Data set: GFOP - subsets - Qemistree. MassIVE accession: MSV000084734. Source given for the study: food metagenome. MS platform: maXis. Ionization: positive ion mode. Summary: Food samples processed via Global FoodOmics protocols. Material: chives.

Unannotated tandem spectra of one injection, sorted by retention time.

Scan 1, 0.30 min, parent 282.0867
127.0374 ... 21%, 131.0174 ... 20%, 143.0177 ... 56%, 155.0180 ... 33%, 161.0290 ... 55%, 173.0294 ... 100%, 185.0295 ... 58%, 192.0526 ... 20%, 203.0392 ... 44%, 221.0487 ... 33%

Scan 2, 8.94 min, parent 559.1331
223.0625 ... 5%, 225.0569 ... 8%, 287.0104 ... 4%, 300.0698 ... 6%, 301.0573 ... 8%, 301.2059 ... 4%, 302.0565 ... 4%, 357.0693 ... 13%, 559.1314 ... 100%

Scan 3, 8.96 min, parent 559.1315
223.0635 ... 6%, 224.0652 ... 4%, 225.0590 ... 10%, 227.0372 ... 5%, 299.0612 ... 6%, 300.0611 ... 5%, 301.0532 ... 5%, 356.0759 ... 4%, 357.0696 ... 5%, 559.1308 ... 100%

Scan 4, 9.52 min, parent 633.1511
223.0625 ... 9%, 224.0629 ... 7%, 225.0545 ... 7%, 285.0107 ... 6%, 299.0615 ... 8%, 301.0604 ... 8%, 355.0707 ... 11%, 356.0697 ... 7%, 357.0660 ... 22%, 633.1503 ... 100%

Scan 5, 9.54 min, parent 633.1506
223.0626 ... 10%, 225.0580 ... 8%, 285.0096 ... 6%, 287.0063 ... 7%, 299.0604 ... 8%, 301.0569 ... 10%, 355.0703 ... 10%, 356.0698 ... 10%, 357.0667 ... 17%, 633.1501 ... 100%

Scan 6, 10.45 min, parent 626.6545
190.8992 ... 7%, 416.9696 ... 5%, 475.9970 ... 6%, 477.9940 ... 6%, 478.9934 ... 6%, 541.0081 ... 14%, 542.0137 ... 7%, 623.0314 ... 100%, 624.0353 ... 61%, 625.0291 ... 11%

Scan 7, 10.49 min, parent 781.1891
223.0620 ... 6%, 299.0589 ... 10%, 300.0613 ... 8%, 301.0569 ... 6%, 355.0703 ... 15%, 356.0718 ... 11%, 357.0694 ... 10%, 358.0685 ... 5%, 373.0994 ... 6%, 781.1876 ... 100%

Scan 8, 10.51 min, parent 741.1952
149.0438 ... 35%, 167.0553 ... 31%, 225.0410 ... 26%, 239.0918 ... 36%, 299.0608 ... 100%, 300.0627 ... 31%, 355.0678 ... 23%, 359.0276 ... 62%, 360.0283 ... 23%, 415.0353 ... 33%

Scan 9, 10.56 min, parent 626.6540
190.8925 ... 6%, 475.9966 ... 6%, 478.9918 ... 9%, 540.0062 ... 6%, 541.0114 ... 20%, 542.0131 ... 10%, 559.0259 ... 9%, 622.0307 ... 8%, 623.0319 ... 100%, 624.0329 ... 67%

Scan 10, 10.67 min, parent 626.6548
190.9000 ... 9%, 457.0003 ... 5%, 477.9825 ... 7%, 478.9902 ... 6%, 541.0089 ... 13%, 542.0144 ... 7%, 559.0264 ... 9%, 623.0310 ... 100%, 624.0403 ... 57%, 625.0317 ... 12%

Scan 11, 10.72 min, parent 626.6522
190.9008 ... 10%, 415.9709 ... 5%, 477.9908 ... 7%, 478.9987 ... 5%, 541.0131 ... 7%, 559.0317 ... 5%, 560.0197 ... 5%, 623.0325 ... 100%, 624.0325 ... 80%, 625.0397 ... 6%

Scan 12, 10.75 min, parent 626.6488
413.9809 ... 5%, 477.9833 ... 5%, 478.9862 ... 5%, 541.0023 ... 13%, 542.0158 ... 5%, 559.0154 ... 5%, 622.0275 ... 4%, 622.9387 ... 5%, 623.0317 ... 100%, 624.0354 ... 58%

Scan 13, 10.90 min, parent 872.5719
87.0447 ... 7%, 190.9021 ... 5%, 417.2510 ... 5%, 533.3233 ... 5%, 591.3769 ... 5%, 707.4694 ... 3%, 872.5770 ... 100%

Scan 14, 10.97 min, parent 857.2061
190.9039 ... 6%, 223.0650 ... 3%, 299.0619 ... 4%, 356.0709 ... 5%, 357.0715 ... 6%, 358.0748 ... 7%, 855.2089 ... 100%, 857.2026 ... 65%

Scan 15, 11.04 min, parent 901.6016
80.9471 ... 3%, 87.0412 ... 4%, 417.2419 ... 5%, 475.2850 ... 3%, 533.3304 ... 5%, 591.3634 ... 3%, 649.4214 ... 5%, 879.0936 ... 3%, 901.5973 ... 100%

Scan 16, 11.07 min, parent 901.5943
475.2874 ... 5%, 591.3736 ... 4%, 649.4129 ... 3%, 707.4612 ... 3%, 878.5828 ... 3%, 899.6288 ... 3%, 901.5938 ... 100%

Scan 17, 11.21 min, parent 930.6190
87.0452 ... 4%, 157.1177 ... 3%, 649.3972 ... 3%, 707.4552 ... 8%, 823.5317 ... 3%, 930.6198 ... 100%

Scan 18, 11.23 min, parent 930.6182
87.0444 ... 4%, 157.1183 ... 3%, 200.1212 ... 5%, 475.2905 ... 5%, 591.3683 ... 3%, 649.4205 ... 4%, 765.5000 ... 4%, 823.5538 ... 4%, 928.1321 ... 3%, 930.6210 ... 100%

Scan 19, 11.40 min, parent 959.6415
99.0784 ... 4%, 216.9216 ... 4%, 359.2143 ... 4%, 417.2423 ... 4%, 475.2825 ... 4%, 533.3312 ... 3%, 765.4940 ... 6%, 939.6262 ... 3%, 957.6731 ... 4%, 959.6366 ... 100%

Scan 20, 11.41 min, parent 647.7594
90.9777 ... 6%, 417.2471 ... 5%, 423.2631 ... 9%, 632.4255 ... 6%, 647.7575 ... 100%

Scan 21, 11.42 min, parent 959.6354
87.0434 ... 3%, 417.2496 ... 5%, 533.3316 ... 5%, 649.4111 ... 7%, 707.4527 ... 5%, 881.5874 ... 4%, 957.1513 ... 5%, 957.6611 ... 6%, 959.6400 ... 100%

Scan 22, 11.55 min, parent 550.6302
550.6290 ... 100%

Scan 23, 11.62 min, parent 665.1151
87.0464 ... 57%, 90.9760 ... 78%, 158.9670 ... 78%, 200.1181 ... 69%, 394.2377 ... 55%, 533.3227 ... 94%, 539.3458 ... 67%, 651.4365 ... 100%, 663.4537 ... 80%

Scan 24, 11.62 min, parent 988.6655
158.9606 ... 4%, 200.1240 ... 5%, 226.9513 ... 7%, 707.4412 ... 5%, 823.5605 ... 5%, 939.6251 ... 4%, 988.6611 ... 100%

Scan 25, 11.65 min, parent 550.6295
90.9777 ... 3%, 158.9640 ... 4%, 550.6295 ... 100%

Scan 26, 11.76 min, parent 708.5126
495.2670 ... 51%, 496.2692 ... 17%, 551.3288 ... 78%, 552.3339 ... 29%, 607.3924 ... 100%, 608.3959 ... 41%, 609.3979 ... 8%, 663.4543 ... 78%, 664.4612 ... 34%, 665.4622 ... 9%

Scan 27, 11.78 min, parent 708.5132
439.2051 ... 13%, 495.2672 ... 69%, 496.2701 ... 23%, 551.3290 ... 99%, 552.3330 ... 39%, 607.3918 ... 100%, 608.3947 ... 44%, 609.4008 ... 9%, 663.4548 ... 86%, 664.4581 ... 40%

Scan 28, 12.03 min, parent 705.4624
87.0450 ... 6%, 158.9622 ... 7%, 226.9496 ... 10%, 495.2665 ... 17%, 551.3262 ... 20%, 552.3397 ... 9%, 607.3918 ... 19%, 663.4556 ... 17%, 690.4711 ... 8%, 705.4642 ... 100%

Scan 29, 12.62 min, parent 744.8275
226.9524 ... 9%, 475.2957 ... 8%, 728.8185 ... 14%, 729.1584 ... 7%, 744.8257 ... 100%
